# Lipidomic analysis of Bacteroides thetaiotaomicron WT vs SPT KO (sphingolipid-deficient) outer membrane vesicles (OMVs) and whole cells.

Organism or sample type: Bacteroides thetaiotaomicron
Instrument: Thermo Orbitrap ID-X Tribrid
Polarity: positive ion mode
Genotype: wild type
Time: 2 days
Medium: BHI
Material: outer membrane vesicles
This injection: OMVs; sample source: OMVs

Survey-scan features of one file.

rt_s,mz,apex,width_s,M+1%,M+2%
274,312.326,2.0e6,3,22,2
275,336.287,2.2e6,3,21,-
275,314.305,1.1e6,3,19,-
280,531.274,1.2e6,3,34,6
281,600.468,6.9e5,5,29,6
281,644.495,5.0e5,3,35,8
281,556.442,8.5e5,6,31,-
281,424.364,1.6e6,6,23,4
284,300.326,1.2e6,4,20,2
284,282.316,5.0e5,3,19,-
284,384.311,4.1e5,6,23,-
284,468.390,1.6e6,6,27,-
284,512.416,1.2e6,6,27,-
284,380.337,4.9e5,6,24,-
284,428.337,4.9e5,4,26,4
284,319.284,4.5e5,3,19,-
285,531.274,1.5e6,2,36,6
285,363.311,7.8e5,3,22,3
285,407.337,5.7e5,3,24,3
287,339.251,1.4e6,3,19,2
289,408.332,1.1e6,3,21,3
289,452.358,7.7e6,2,25,4
289,496.384,6.8e6,3,29,4
289,358.368,6.6e6,3,23,2
289,540.411,4.7e6,3,30,5
290,584.437,3.5e6,3,31,6
290,628.463,2.2e6,2,34,6
290,672.489,1.3e6,3,37,7
290,716.516,6.2e5,3,36,10
291,374.303,5.6e5,3,22,-
293,339.251,6.9e5,4,19,-
294,352.319,2.0e6,3,21,2
294,330.337,1.7e6,4,22,2
296,392.314,1.0e6,5,20,3
297,420.332,5.2e5,2,21,-
297,702.537,5.5e5,3,39,10
298,658.510,8.9e5,3,34,8
298,614.484,1.3e6,3,33,7
298,376.319,5.1e5,4,-,-
298,336.326,4.1e5,4,22,-
299,570.458,1.7e6,3,31,6
299,482.405,4.0e6,3,26,4
299,526.432,2.4e6,3,31,4
299,438.379,4.3e6,3,26,3
299,394.353,1.4e6,3,22,-
299,377.326,8.9e5,2,20,3
301,510.355,6.4e5,3,25,5
302,322.272,4.9e5,3,17,-
302,300.290,4.1e5,3,17,-
305,256.263,1.8e6,2,18,2
305,278.245,4.4e5,2,15,-
306,422.348,9.1e5,3,23,3
306,466.374,7.9e6,3,27,4
306,510.400,5.3e6,3,29,4
307,554.427,3.1e6,2,30,5
307,598.453,1.8e6,3,32,6
307,642.479,1.1e6,3,36,7
307,686.505,5.9e5,3,39,8
309,510.356,1.4e7,3,28,4
309,532.338,1.6e6,2,24,4
314,654.332,1.4e8,3,37,8
314,637.305,8.9e7,3,36,7
314,659.287,2.8e7,3,35,7
314,695.359,1.4e7,3,34,8
314,972.481,6.4e6,2,113,-
314,1290.630,3.5e6,2,86,26
314,656.810,3.0e6,2,66,-
314,977.436,2.7e6,2,83,-
314,974.959,1.9e6,2,84,-
314,675.261,1.7e6,4,39,8
314,1295.585,1.6e6,2,94,27
314,654.834,1.4e6,2,10,-
314,1291.132,9.7e5,2,50,-
314,1331.657,5.4e5,2,53,27
314,721.258,5.3e5,2,38,-
314,1296.087,5.0e5,2,-,-
314,668.347,4.6e5,3,43,-
314,581.242,4.6e5,2,56,-
315,659.789,1.4e6,3,14,-
315,989.564,1.0e6,3,63,25
315,696.343,9.3e5,3,27,11
315,354.337,5.0e5,3,24,-
315,628.500,4.6e5,3,37,7
316,353.266,1.0e6,3,20,-
316,376.319,5.0e5,3,26,-
316,584.473,6.8e5,3,33,8
317,540.447,1.2e6,3,30,6
317,496.421,2.2e6,3,27,5
317,282.279,1.8e6,3,19,1
317,304.261,8.4e5,3,18,-
318,452.395,2.3e6,3,23,4
318,408.369,7.4e5,3,22,3
328,309.276,5.6e5,3,18,-
331,367.282,1.1e6,3,20,2
333,408.309,3.3e6,3,25,3
333,228.196,1.6e6,3,13,-
333,793.628,6.5e5,2,49,15
333,250.178,5.7e5,3,16,-
333,362.303,4.8e5,3,21,-
333,242.211,4.5e5,3,17,-
